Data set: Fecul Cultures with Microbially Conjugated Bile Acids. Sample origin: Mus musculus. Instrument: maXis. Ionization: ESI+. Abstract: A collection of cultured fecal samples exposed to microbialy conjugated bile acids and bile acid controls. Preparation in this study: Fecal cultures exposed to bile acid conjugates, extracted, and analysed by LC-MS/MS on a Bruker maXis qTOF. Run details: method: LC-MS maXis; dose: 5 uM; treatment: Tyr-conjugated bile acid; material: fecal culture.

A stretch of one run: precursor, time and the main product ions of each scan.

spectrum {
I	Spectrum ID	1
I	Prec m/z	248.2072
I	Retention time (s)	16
97.0766; 6 | 114.1021; 14 | 118.0861; 100 | 119.0882; 5 | 131.1300; 15
}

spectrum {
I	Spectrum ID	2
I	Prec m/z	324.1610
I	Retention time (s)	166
84.0838; 4 | 110.0704; 5 | 112.0862; 10 | 120.0833; 5 | 131.0133; 6 | 136.0420; 4 | 183.1460; 5 | 195.0732; 5
200.1506; 8 | 212.1064; 9 | 213.0858; 8 | 213.1260; 5 | 227.1126; 5 | 229.1539; 16 | 244.1385; 5 | 245.1473; 7
255.1073; 9 | 271.1525; 10 | 272.1343; 100 | 273.1366; 13
}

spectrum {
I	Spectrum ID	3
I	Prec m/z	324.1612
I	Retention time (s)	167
112.0850; 8 | 183.1225; 10 | 183.1461; 8 | 195.0763; 5 | 200.1508; 12 | 213.0860; 20 | 213.1237; 5 | 227.1126; 4
245.1451; 5 | 255.1066; 7 | 271.1462; 5 | 272.1343; 100 | 273.1397; 11
}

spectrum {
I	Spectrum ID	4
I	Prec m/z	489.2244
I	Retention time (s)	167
86.0584; 6 | 102.0528; 7 | 129.1001; 6 | 143.0825; 5 | 143.1156; 8 | 167.0766; 4 | 168.0639; 7 | 171.0748; 29
181.0574; 4 | 185.0894; 5 | 189.0845; 7 | 197.1310; 5 | 203.1015; 45 | 204.1037; 7 | 205.0813; 10 | 227.0674; 8
229.1539; 9 | 231.0962; 12 | 244.0903; 4 | 245.0751; 7 | 262.1370; 13 | 263.0630; 5 | 318.1260; 100 | 319.1295; 27
346.1306; 5 | 372.1862; 5 | 373.1715; 8 | 390.1967; 11
}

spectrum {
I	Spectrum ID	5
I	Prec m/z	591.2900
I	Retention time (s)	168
110.0710; 9 | 148.0580; 5 | 185.0899; 17 | 187.1090; 4 | 223.1546; 21 | 235.0910; 7 | 251.1498; 17 | 314.1355; 7
332.1444; 100 | 333.1486; 13 | 424.7168; 6 | 591.2969; 33
}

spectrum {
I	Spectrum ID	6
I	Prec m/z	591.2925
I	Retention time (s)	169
110.0695; 17 | 185.0900; 17 | 223.1538; 26 | 235.0900; 15 | 251.1472; 24 | 252.1524; 5 | 314.1335; 7 | 332.1426; 100
333.1465; 17 | 361.1971; 5 | 379.2111; 4 | 424.7126; 5 | 431.2102; 5 | 591.2922; 55
}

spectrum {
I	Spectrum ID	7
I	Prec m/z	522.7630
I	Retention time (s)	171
84.0800; 4 | 86.0943; 8 | 129.1013; 5 | 131.1164; 8 | 148.0590; 15 | 157.0965; 9 | 185.0902; 22 | 208.0996; 4
214.1503; 5 | 217.0823; 4 | 225.1233; 11 | 235.0926; 29 | 239.1510; 4 | 240.1336; 12 | 242.1489; 20 | 257.1591; 4
314.1362; 12 | 332.1441; 100 | 333.1433; 14 | 344.1404; 6 | 370.2465; 5 | 373.1733; 10 | 444.2475; 7 | 470.2261; 4
472.2397; 21 | 473.2501; 7
}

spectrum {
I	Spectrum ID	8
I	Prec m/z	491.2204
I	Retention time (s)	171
104.0526; 8 | 127.0847; 94 | 129.1003; 40 | 175.0877; 100 | 176.0867; 15 | 177.0845; 8 | 182.0434; 37 | 188.0700; 10
203.0818; 46 | 204.0846; 9 | 213.0867; 12 | 227.0643; 8 | 229.1541; 78 | 233.0940; 15 | 245.0762; 23 | 246.0383; 8
261.0937; 10 | 263.0683; 18 | 276.0984; 12 | 277.0836; 15 | 279.0793; 10 | 294.1070; 36 | 318.1291; 21 | 358.1569; 9
376.1157; 8 | 422.2043; 36 | 447.1545; 10 | 485.2765; 10
}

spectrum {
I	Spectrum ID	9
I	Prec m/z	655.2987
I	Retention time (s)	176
127.0843; 8 | 148.0607; 8 | 175.0878; 18 | 203.0829; 5 | 219.0943; 12 | 229.1525; 100 | 230.1543; 9 | 256.0922; 7
}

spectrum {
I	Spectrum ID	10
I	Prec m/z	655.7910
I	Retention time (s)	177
148.0599; 7 | 175.0886; 16 | 183.1473; 8 | 203.0838; 12 | 219.0944; 5 | 229.1524; 100 | 230.1542; 13 | 244.1270; 9
245.0946; 6 | 332.1260; 4 | 357.1738; 7 | 376.1815; 5 | 388.1487; 5 | 414.1975; 6
}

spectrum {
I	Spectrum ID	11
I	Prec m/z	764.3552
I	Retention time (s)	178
157.0648; 5 | 169.1379; 5 | 171.0737; 5 | 201.1235; 5 | 211.0835; 7 | 218.1196; 5 | 228.1016; 4 | 237.0889; 6
258.1015; 6 | 260.1219; 100 | 261.1247; 14 | 280.0618; 6 | 283.1299; 4 | 284.1285; 5 | 286.1323; 5 | 341.1429; 5
342.1881; 4 | 354.1757; 5 | 371.1912; 5 | 501.2657; 5 | 504.5981; 5 | 565.2299; 5 | 576.0746; 5 | 656.7708; 5
709.2945; 4 | 728.3240; 5 | 755.3598; 4 | 762.4583; 5
}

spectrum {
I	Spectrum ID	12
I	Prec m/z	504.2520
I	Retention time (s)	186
84.0777; 9 | 86.0945; 8 | 102.0558; 10 | 110.0678; 9 | 120.0784; 11 | 127.0887; 19 | 129.0999; 39 | 130.0466; 18
136.0709; 7 | 143.1161; 10 | 148.0614; 10 | 155.0800; 23 | 156.0724; 10 | 157.1018; 9 | 171.0728; 19 | 180.0363; 9
183.1495; 9 | 187.1056; 53 | 188.1135; 8 | 197.1304; 9 | 201.1198; 34 | 203.1041; 10 | 226.1182; 8 | 227.0964; 10
244.1271; 100 | 245.1291; 28 | 263.1362; 19 | 438.2315; 13
}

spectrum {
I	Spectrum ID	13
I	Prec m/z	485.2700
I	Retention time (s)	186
84.0795; 9 | 102.0552; 11 | 104.0499; 8 | 127.0836; 11 | 129.1007; 24 | 130.0475; 13 | 148.0587; 24 | 175.0897; 8
175.1136; 7 | 183.1421; 6 | 189.0836; 14 | 199.1035; 6 | 201.1223; 17 | 207.1119; 5 | 217.0800; 6 | 217.1167; 100
218.1176; 13 | 235.0866; 10 | 240.1317; 18 | 245.0783; 5 | 272.1317; 36 | 273.1345; 7 | 318.1699; 6 | 331.1590; 6
339.2021; 8 | 343.1652; 7 | 357.2112; 12 | 442.2432; 13
}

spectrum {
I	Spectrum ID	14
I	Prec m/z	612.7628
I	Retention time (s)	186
102.0546; 5 | 112.0524; 5 | 133.0580; 8 | 150.0573; 10 | 171.1125; 6 | 217.1171; 11 | 219.0807; 5 | 227.0587; 4
244.0854; 6 | 244.1276; 5 | 245.0680; 7 | 270.1355; 4 | 272.1602; 12 | 286.1441; 4 | 316.1109; 6 | 329.1751; 5
339.1952; 7 | 367.1936; 7 | 398.2578; 4 | 442.2255; 100 | 443.2208; 16 | 444.2375; 5 | 451.3096; 4 | 463.1376; 6
463.2113; 4 | 503.1943; 4 | 519.2823; 4 | 612.7594; 5
}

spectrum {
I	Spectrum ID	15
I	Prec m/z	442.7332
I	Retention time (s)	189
101.0707; 7 | 110.0706; 22 | 129.1008; 31 | 136.0725; 9 | 198.0848; 6 | 199.0701; 6 | 211.1454; 5 | 216.0958; 6
221.1415; 5 | 224.1715; 6 | 226.0812; 11 | 226.1139; 7 | 227.0639; 10 | 234.1265; 8 | 235.1182; 7 | 244.0917; 5
244.1285; 15 | 251.1462; 11 | 261.1245; 7 | 263.1361; 100 | 264.1408; 11 | 266.1178; 9 | 279.1320; 18 | 379.2423; 6
381.1848; 5 | 400.1947; 5 | 433.7249; 6 | 434.2161; 7
}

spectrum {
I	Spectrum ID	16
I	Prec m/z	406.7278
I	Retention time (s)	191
110.0706; 14 | 129.1003; 25 | 136.0719; 12 | 155.1148; 25 | 156.1205; 18 | 158.0901; 30 | 175.1079; 10 | 176.1068; 12
180.1084; 10 | 183.1452; 75 | 186.0859; 64 | 187.0833; 10 | 199.1055; 21 | 203.1190; 46 | 211.1406; 47 | 215.1376; 19
217.1170; 100 | 218.1251; 21 | 223.1040; 12 | 226.1158; 21 | 227.1176; 14 | 231.1164; 11 | 253.1298; 10 | 268.1653; 11
284.1909; 10 | 285.1535; 48 | 312.1891; 41 | 318.1689; 12
}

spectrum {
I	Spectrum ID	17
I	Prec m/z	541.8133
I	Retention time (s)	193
147.0757; 18 | 216.1349; 5 | 227.1017; 12 | 244.1276; 100 | 245.1324; 12 | 279.0867; 9
}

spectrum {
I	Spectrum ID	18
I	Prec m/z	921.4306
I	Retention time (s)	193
136.0779; 5 | 185.0870; 5 | 292.1280; 9 | 300.1482; 5 | 331.1601; 100 | 332.1639; 9 | 340.1493; 5 | 350.1299; 5
357.1751; 6 | 383.1904; 5 | 410.2050; 6 | 411.1823; 8 | 420.1708; 5 | 428.2155; 15 | 475.2325; 4 | 478.1906; 7
480.2399; 5 | 494.2205; 19 | 495.2180; 5 | 546.2540; 6 | 563.2874; 15 | 564.2911; 10 | 573.2596; 4 | 574.2426; 10
591.2783; 43 | 592.2872; 7 | 593.2887; 6 | 921.4352; 49
}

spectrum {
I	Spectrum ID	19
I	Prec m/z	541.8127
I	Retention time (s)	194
147.0759; 15 | 216.0991; 8 | 227.1031; 7 | 244.1287; 100 | 245.1317; 12 | 279.0900; 7 | 530.2928; 5
}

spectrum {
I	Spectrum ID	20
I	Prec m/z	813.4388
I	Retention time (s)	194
120.0616; 6 | 183.1486; 16 | 186.0907; 6 | 187.0814; 6 | 211.1401; 17 | 217.1178; 35 | 228.1696; 5 | 230.1111; 7
284.2000; 10 | 285.1542; 19 | 286.1409; 16 | 294.1827; 14 | 312.1914; 100 | 313.1964; 17 | 318.1653; 37 | 319.1618; 8
383.1934; 7 | 484.2713; 7 | 496.2728; 7 | 497.2762; 7 | 498.2613; 5 | 528.3015; 81 | 529.3105; 19 | 580.3190; 5
596.3402; 5 | 597.3246; 28 | 598.3279; 6 | 813.4341; 15
}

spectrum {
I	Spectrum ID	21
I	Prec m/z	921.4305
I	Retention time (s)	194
157.0948; 8 | 185.0894; 9 | 207.1107; 9 | 235.1102; 8 | 279.0862; 7 | 286.1409; 7 | 300.1740; 10 | 331.1609; 100
332.1665; 8 | 338.1787; 7 | 383.1881; 9 | 412.1905; 8 | 416.2066; 8 | 428.2168; 33 | 429.2141; 9 | 478.1893; 13
488.2420; 7 | 494.2175; 16 | 545.3657; 7 | 563.2781; 14 | 575.2324; 8 | 591.2815; 25 | 592.2690; 19 | 643.3852; 7
714.3784; 7 | 808.0040; 7 | 832.3810; 6 | 921.4224; 34
}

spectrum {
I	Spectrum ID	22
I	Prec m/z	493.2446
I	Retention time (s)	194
110.0716; 14 | 112.0764; 11 | 120.0780; 13 | 129.0999; 27 | 130.0505; 13 | 144.0624; 12 | 147.0755; 20 | 171.0740; 14
173.1286; 14 | 183.1127; 15 | 189.0904; 23 | 195.1132; 17 | 197.1255; 19 | 199.0717; 19 | 201.1253; 11 | 202.0804; 15
213.0852; 12 | 215.1382; 42 | 216.1340; 12 | 217.1181; 18 | 250.1116; 11 | 263.1347; 100 | 264.1395; 20 | 315.1612; 18
324.1542; 24 | 324.1869; 12 | 340.1872; 14 | 437.2369; 18
}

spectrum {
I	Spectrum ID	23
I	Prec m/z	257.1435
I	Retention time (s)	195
81.0460; 4 | 86.0937; 8 | 93.0421; 6 | 95.0556; 5 | 97.0685; 4 | 110.0693; 100 | 111.0721; 9 | 115.0894; 5
120.0781; 25 | 121.0407; 6 | 138.0629; 10 | 149.0910; 6 | 156.0776; 5 | 166.0601; 13 | 166.0844; 7 | 175.0945; 4
178.0764; 4 | 178.1382; 14 | 179.1371; 5 | 188.1412; 6 | 221.0740; 4 | 234.1221; 13 | 235.1219; 24 | 236.1209; 7
}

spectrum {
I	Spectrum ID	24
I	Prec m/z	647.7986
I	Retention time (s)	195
229.1552; 100 | 230.1577; 11 | 244.1300; 11 | 360.1921; 4 | 440.2484; 7
}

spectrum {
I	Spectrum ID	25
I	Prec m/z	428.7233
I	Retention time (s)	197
102.0529; 16 | 116.0671; 26 | 120.0787; 36 | 129.0661; 14 | 129.0992; 20 | 130.0497; 14 | 136.0733; 82 | 137.0771; 20
141.1024; 11 | 148.0576; 36 | 155.0814; 19 | 169.0944; 15 | 186.1236; 92 | 187.1248; 15 | 201.1251; 14 | 215.1329; 25
216.0945; 14 | 243.1316; 12 | 247.1244; 11 | 256.1249; 37 | 280.1425; 15 | 283.1411; 34 | 284.1252; 100 | 285.1280; 13
300.1588; 12 | 369.2076; 23 | 397.2049; 38 | 411.1840; 19
}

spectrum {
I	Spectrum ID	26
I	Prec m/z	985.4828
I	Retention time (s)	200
227.1052; 5 | 244.1330; 5 | 324.1558; 6 | 325.1549; 5 | 342.1564; 6 | 411.1758; 5 | 437.2331; 11 | 501.2356; 4
518.2811; 4 | 522.2122; 7 | 523.2205; 5 | 540.2391; 5 | 607.3156; 5 | 626.3191; 4 | 635.2998; 9 | 653.3152; 16
654.3112; 7 | 674.3988; 5 | 767.3523; 7 | 769.4055; 51 | 770.4055; 30 | 771.3959; 7 | 850.3963; 9 | 868.4001; 6
932.7717; 4 | 967.4802; 6 | 968.4620; 9 | 985.4813; 100
}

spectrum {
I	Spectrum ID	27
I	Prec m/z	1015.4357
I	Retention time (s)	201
168.0691; 6 | 204.0804; 6 | 292.1292; 10 | 332.1597; 8 | 399.2163; 6 | 437.2018; 100 | 438.2039; 27 | 473.1892; 6
491.1667; 12 | 492.1703; 10 | 508.2381; 16 | 509.2440; 8 | 514.1422; 6 | 551.2311; 7 | 562.2223; 15 | 579.2316; 37
580.2333; 8 | 611.2679; 9 | 739.4089; 7 | 819.8883; 6 | 892.3901; 8 | 893.3846; 8 | 896.3948; 9 | 910.3695; 6
985.4747; 9 | 991.4670; 7 | 1012.4567; 7 | 1012.5205; 8
}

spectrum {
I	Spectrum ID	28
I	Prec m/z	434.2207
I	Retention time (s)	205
110.0702; 38 | 111.0748; 5 | 120.0801; 4 | 129.1015; 30 | 130.0495; 4 | 141.1022; 4 | 221.1353; 4 | 223.1541; 5
227.0654; 5 | 234.1250; 10 | 235.1200; 4 | 244.1279; 5 | 251.1468; 5 | 263.1375; 100 | 264.1431; 12 | 280.1476; 4
337.1500; 5 | 351.2493; 5 | 434.2260; 4
}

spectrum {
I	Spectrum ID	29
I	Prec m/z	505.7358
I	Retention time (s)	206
86.0953; 32 | 115.0837; 11 | 120.0830; 13 | 129.1009; 8 | 146.0263; 8 | 156.0684; 11 | 159.0754; 12 | 169.1340; 7
175.1092; 7 | 181.1308; 8 | 185.1612; 25 | 197.1301; 10 | 198.1286; 10 | 201.1223; 9 | 212.1050; 9 | 213.0815; 12
215.1376; 93 | 228.1332; 7 | 229.1510; 8 | 233.1359; 8 | 243.1313; 100 | 244.0895; 8 | 249.1576; 7 | 263.1465; 7
314.1851; 9 | 356.2197; 18 | 357.2229; 9 | 373.1745; 8
}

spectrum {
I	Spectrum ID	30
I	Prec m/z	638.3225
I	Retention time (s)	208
102.0522; 4 | 131.1152; 5 | 132.0752; 4 | 147.0752; 5 | 195.1102; 5 | 201.1248; 9 | 219.1366; 6 | 227.1018; 6
240.1351; 4 | 242.1554; 7 | 243.1306; 5 | 244.1261; 100 | 245.1343; 5 | 258.1413; 4 | 261.1616; 4 | 278.1433; 4
296.1628; 12 | 316.1841; 14 | 395.2198; 11 | 396.2267; 7 | 399.2074; 4 | 413.2368; 15 | 440.2575; 4
}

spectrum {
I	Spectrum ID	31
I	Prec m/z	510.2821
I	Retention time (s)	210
110.0719; 8 | 120.0786; 27 | 129.0996; 19 | 136.0734; 9 | 156.0739; 14 | 175.1137; 10 | 187.1044; 17 | 201.1193; 9
205.1218; 9 | 207.1073; 14 | 213.1191; 37 | 214.0874; 9 | 231.1064; 10 | 235.1031; 10 | 244.1258; 9 | 244.1644; 21
245.1659; 12 | 253.1295; 10 | 263.1384; 11 | 267.1095; 9 | 277.1081; 8 | 295.1085; 18 | 341.2159; 100 | 354.1713; 9
366.1408; 10 | 366.1705; 10 | 382.1330; 14 | 504.7986; 9
}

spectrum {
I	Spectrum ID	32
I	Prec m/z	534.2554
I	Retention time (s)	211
84.0428; 14 | 101.0648; 10 | 110.0727; 18 | 129.1034; 11 | 140.0703; 40 | 157.1317; 25 | 167.0835; 10 | 176.1194; 10
185.0927; 31 | 203.0978; 12 | 207.1112; 11 | 213.0866; 33 | 213.1247; 17 | 215.1358; 28 | 227.0690; 27 | 229.1530; 11
230.1124; 15 | 231.0952; 19 | 242.1489; 10 | 243.1291; 14 | 244.1336; 12 | 245.0763; 10 | 263.1380; 100 | 303.1666; 9
358.1500; 11 | 400.1931; 15 | 466.2712; 10 | 494.2657; 16
}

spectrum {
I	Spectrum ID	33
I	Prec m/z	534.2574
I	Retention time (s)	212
86.0967; 9 | 131.1158; 12 | 140.0672; 31 | 153.0666; 12 | 157.1308; 23 | 166.0554; 9 | 185.0893; 25 | 195.0729; 10
201.0827; 9 | 203.1012; 9 | 213.0850; 21 | 215.1387; 26 | 217.0815; 8 | 217.1263; 11 | 226.1133; 12 | 229.1537; 9
230.1117; 10 | 231.0911; 18 | 242.1542; 17 | 243.1293; 9 | 244.1299; 24 | 245.0754; 25 | 251.1566; 10 | 263.1349; 100
264.1415; 17 | 342.1229; 15 | 364.1688; 9 | 400.1990; 9
}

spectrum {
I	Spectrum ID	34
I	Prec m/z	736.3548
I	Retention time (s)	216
203.1003; 9 | 231.0942; 18 | 245.0746; 5 | 263.1365; 100 | 264.1389; 19 | 341.1780; 6 | 346.1169; 10 | 366.1416; 5
382.1837; 5 | 400.1965; 9 | 430.2376; 5 | 440.2566; 4 | 475.1672; 4 | 527.2794; 4 | 570.2407; 6 | 619.3152; 4
641.3525; 7 | 701.8196; 6 | 734.3154; 5 | 736.3532; 90
}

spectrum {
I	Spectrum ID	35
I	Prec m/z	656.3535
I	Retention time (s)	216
110.0702; 10 | 136.0732; 40 | 148.0616; 8 | 185.1622; 8 | 215.1435; 14 | 217.0758; 14 | 228.1358; 9 | 230.1175; 13
231.1077; 8 | 233.1470; 8 | 243.1672; 56 | 244.1270; 29 | 258.1046; 9 | 272.1746; 8 | 292.1250; 27 | 293.1270; 9
308.1865; 8 | 332.1501; 8 | 389.2129; 8 | 421.1724; 26 | 422.1756; 9 | 427.2541; 100 | 428.2655; 15 | 462.2315; 8
489.2297; 11 | 582.3253; 10 | 583.3389; 11 | 653.3227; 9
}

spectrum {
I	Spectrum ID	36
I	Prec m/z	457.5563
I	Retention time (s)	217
84.0383; 9 | 102.0538; 15 | 110.0704; 29 | 120.0831; 11 | 129.1004; 16 | 132.0994; 10 | 136.0788; 23 | 181.0581; 29
182.0403; 10 | 197.1282; 24 | 199.0729; 15 | 199.1794; 8 | 201.1265; 14 | 209.0953; 15 | 215.1420; 22 | 217.0862; 32
227.0646; 25 | 229.1565; 8 | 244.0878; 11 | 245.0747; 24 | 263.1386; 100 | 264.1435; 15 | 328.1201; 13 | 339.2029; 9
356.1098; 15 | 400.2017; 14 | 449.2525; 10 | 450.2396; 9
}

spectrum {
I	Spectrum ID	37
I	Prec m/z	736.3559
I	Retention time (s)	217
203.1017; 12 | 205.1254; 4 | 231.0981; 9 | 235.1150; 5 | 263.1376; 96 | 264.1435; 12 | 346.1180; 4 | 358.1603; 5
400.1906; 10 | 475.1677; 6 | 527.2971; 7 | 561.2607; 4 | 641.3862; 4 | 653.8401; 4 | 733.3842; 12 | 736.3531; 100
}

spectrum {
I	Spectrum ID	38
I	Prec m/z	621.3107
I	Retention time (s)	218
102.0537; 5 | 136.0748; 4 | 164.1009; 5 | 186.1316; 5 | 212.1025; 4 | 213.1554; 4 | 215.1445; 5 | 217.0821; 19
217.1298; 5 | 226.1203; 7 | 240.1003; 5 | 242.1474; 4 | 245.0760; 35 | 246.0794; 6 | 263.1384; 100 | 264.1398; 22
265.1417; 4 | 299.1783; 4 | 358.1595; 7 | 368.1518; 4 | 400.1994; 7 | 401.2008; 6 | 415.2064; 5 | 513.2684; 5
621.3142; 18
}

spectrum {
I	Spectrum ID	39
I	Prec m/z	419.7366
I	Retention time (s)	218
84.0432; 9 | 127.0857; 7 | 129.1004; 7 | 155.0791; 9 | 169.1313; 48 | 185.0883; 10 | 185.1627; 14 | 195.0739; 9
197.1260; 40 | 212.0988; 13 | 213.0901; 19 | 215.1384; 100 | 216.1466; 7 | 217.1347; 8 | 230.1072; 10 | 240.0987; 12
258.1066; 31 | 272.1608; 13 | 304.1931; 7 | 308.1651; 7 | 310.2151; 15 | 337.1474; 14 | 338.1327; 11 | 355.1633; 24
367.2374; 17 | 385.2412; 7 | 409.1946; 7 | 410.2098; 8
}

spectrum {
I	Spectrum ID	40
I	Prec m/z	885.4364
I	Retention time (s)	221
147.0739; 32 | 217.1138; 10 | 221.0909; 12 | 229.1534; 23 | 243.1289; 14 | 258.1061; 16 | 276.1158; 43 | 277.1514; 29
334.1766; 63 | 335.1757; 16 | 371.1902; 14 | 389.1993; 17 | 390.2094; 14 | 407.1950; 14 | 469.2407; 38 | 470.2509; 12
497.2358; 48 | 498.2278; 10 | 516.2787; 13 | 552.2675; 13 | 582.3186; 12 | 609.2853; 19 | 610.2855; 12 | 610.3216; 25
611.3333; 21 | 739.3638; 34 | 883.4223; 13 | 885.4384; 100
}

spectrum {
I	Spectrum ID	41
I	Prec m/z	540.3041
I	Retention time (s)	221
86.0973; 5 | 129.1011; 5 | 132.0999; 6 | 136.0777; 7 | 155.1145; 6 | 173.1341; 5 | 183.1159; 9 | 185.0904; 7
200.1379; 58 | 201.1418; 9 | 207.1125; 7 | 213.1015; 5 | 215.1370; 100 | 216.1419; 16 | 226.1187; 4 | 228.1323; 12
230.1079; 5 | 243.1326; 5 | 244.1255; 8 | 263.1339; 6 | 279.1357; 5 | 298.1473; 5 | 308.1920; 15 | 316.1893; 6
325.1825; 9 | 409.2364; 6 | 427.2312; 5 | 440.2460; 7
}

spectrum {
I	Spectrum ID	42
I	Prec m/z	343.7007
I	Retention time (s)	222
112.0864; 30 | 115.0840; 5 | 120.0821; 6 | 127.0854; 13 | 139.0955; 11 | 140.0797; 5 | 154.0963; 8 | 155.0799; 13
157.1051; 20 | 169.1056; 48 | 170.1067; 5 | 172.1073; 4 | 173.1281; 4 | 180.0748; 5 | 183.0557; 5 | 186.1322; 28
187.1365; 7 | 197.1013; 51 | 198.1056; 7 | 214.1279; 100 | 215.1259; 17 | 217.1282; 18 | 220.1049; 4 | 229.1515; 29
274.1572; 6 | 289.1966; 4 | 310.1950; 7 | 311.1853; 12
}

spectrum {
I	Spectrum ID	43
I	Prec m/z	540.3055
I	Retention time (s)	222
86.0956; 6 | 120.0797; 5 | 155.1152; 5 | 183.1115; 7 | 199.1037; 8 | 200.1376; 65 | 201.1382; 7 | 207.1095; 5
211.1375; 5 | 213.0853; 4 | 213.1171; 4 | 215.1359; 100 | 216.1386; 17 | 228.1316; 16 | 263.1375; 11 | 308.1924; 9
316.1845; 7 | 391.2257; 7 | 426.2686; 5 | 537.2931; 5
}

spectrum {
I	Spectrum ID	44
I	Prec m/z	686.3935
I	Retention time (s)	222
157.1037; 6 | 159.0912; 6 | 173.1216; 10 | 183.1442; 6 | 185.1613; 11 | 197.1229; 6 | 199.1046; 7 | 201.1171; 6
213.1232; 6 | 214.1245; 7 | 217.1162; 38 | 218.1211; 7 | 229.1518; 21 | 233.1276; 7 | 243.1338; 15 | 244.0842; 7
259.0948; 6 | 261.1216; 7 | 268.1682; 6 | 294.1477; 6 | 318.1656; 7 | 327.1953; 11 | 356.2159; 8 | 413.2322; 6
430.2471; 6 | 573.3066; 15 | 669.3714; 13 | 686.3903; 100
}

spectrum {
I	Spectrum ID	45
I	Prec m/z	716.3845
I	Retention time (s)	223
86.0946; 31 | 183.1105; 28 | 200.1374; 52 | 211.1047; 14 | 228.1309; 100 | 229.1172; 20 | 244.0888; 43 | 245.0728; 19
340.1475; 16 | 357.1739; 33 | 358.1555; 25 | 359.1142; 43 | 409.1681; 14 | 426.1966; 16 | 427.1799; 30 | 444.2100; 20
454.1874; 21 | 455.1703; 31 | 471.2197; 30 | 472.2023; 61 | 473.1977; 17 | 540.2590; 28 | 557.2901; 29 | 567.2731; 14
568.2614; 16 | 584.3009; 26 | 585.2800; 27 | 716.3810; 40
}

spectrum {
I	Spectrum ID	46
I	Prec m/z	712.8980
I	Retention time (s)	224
199.0688; 14 | 216.0991; 16 | 217.1168; 13 | 228.1319; 49 | 230.1109; 20 | 244.0927; 13 | 244.1268; 16 | 249.1590; 22
357.1742; 13 | 358.1570; 17 | 359.1195; 20 | 359.2235; 17 | 405.2109; 22 | 444.2166; 21 | 455.1761; 33 | 471.2194; 26
472.2004; 60 | 535.2553; 14 | 540.2639; 26 | 557.2825; 31 | 567.2840; 15 | 568.2614; 27 | 582.3429; 15 | 584.2989; 45
585.2885; 100 | 586.2877; 17 | 698.3591; 16 | 699.3566; 13
}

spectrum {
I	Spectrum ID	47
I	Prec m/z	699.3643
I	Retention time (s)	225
117.0936; 5 | 132.1059; 5 | 155.0801; 8 | 187.1046; 7 | 201.1270; 5 | 229.1519; 5 | 230.1070; 4 | 243.1313; 6
244.1262; 23 | 261.1404; 6 | 263.1389; 6 | 284.1200; 18 | 397.2066; 5 | 398.2064; 5 | 415.2159; 100 | 416.2172; 24
417.2276; 6 | 514.2946; 7 | 697.3062; 4
}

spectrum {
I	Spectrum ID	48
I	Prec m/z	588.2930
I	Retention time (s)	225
102.0546; 6 | 110.0688; 12 | 115.0892; 5 | 129.0988; 11 | 136.0718; 18 | 143.1110; 5 | 166.0839; 8 | 169.1333; 11
187.1008; 7 | 197.1266; 15 | 201.1165; 6 | 203.0965; 5 | 213.1266; 5 | 215.1383; 11 | 226.1562; 9 | 227.0985; 6
228.1305; 5 | 230.1111; 4 | 261.1216; 4 | 263.1366; 100 | 264.1368; 18 | 279.1287; 9 | 311.1342; 7 | 326.1712; 9
378.1971; 12 | 379.6875; 6 | 542.2443; 5 | 576.3055; 5
}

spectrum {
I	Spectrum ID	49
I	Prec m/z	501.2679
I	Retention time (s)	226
132.0992; 18 | 136.0746; 38 | 155.0792; 43 | 169.1341; 34 | 181.0970; 29 | 197.1251; 27 | 201.1239; 12 | 205.0975; 9
215.1371; 100 | 216.1366; 22 | 221.0914; 9 | 226.1146; 13 | 226.1557; 16 | 227.1007; 15 | 227.1212; 11 | 230.1146; 10
243.1381; 10 | 244.1320; 12 | 259.0885; 10 | 264.1304; 14 | 272.1581; 50 | 273.1603; 11 | 276.0966; 10 | 285.1310; 14
292.1227; 28 | 385.2386; 15 | 415.2180; 12 | 421.1743; 20
}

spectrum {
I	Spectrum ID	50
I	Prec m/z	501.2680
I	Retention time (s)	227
86.0943; 5 | 120.0782; 7 | 127.0829; 10 | 136.0757; 21 | 155.0803; 45 | 169.1323; 20 | 181.0963; 10 | 197.1245; 13
215.1378; 100 | 216.1409; 7 | 226.1575; 7 | 227.1075; 6 | 229.1498; 7 | 230.1117; 9 | 258.1027; 7 | 259.0962; 5
264.1336; 7 | 272.1596; 35 | 275.0972; 5 | 280.1683; 5 | 292.1263; 16 | 293.1303; 7 | 310.2096; 8 | 326.1706; 5
341.2216; 6 | 367.2307; 7 | 404.1393; 9 | 421.1666; 18
}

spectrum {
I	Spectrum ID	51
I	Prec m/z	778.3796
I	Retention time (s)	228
118.0927; 6 | 145.0958; 6 | 147.0780; 7 | 183.0744; 6 | 189.0854; 7 | 216.0965; 20 | 217.1179; 7 | 230.1127; 11
241.0299; 7 | 241.1265; 6 | 244.0906; 14 | 244.1280; 100 | 245.0925; 7 | 245.1316; 14 | 256.1624; 9 | 269.1595; 8
286.1336; 6 | 357.1726; 11 | 392.1931; 7 | 405.2067; 7 | 431.2336; 9 | 519.2863; 10 | 571.2952; 8 | 578.2573; 6
608.8826; 6 | 647.3641; 6 | 775.3586; 8 | 776.3492; 6
}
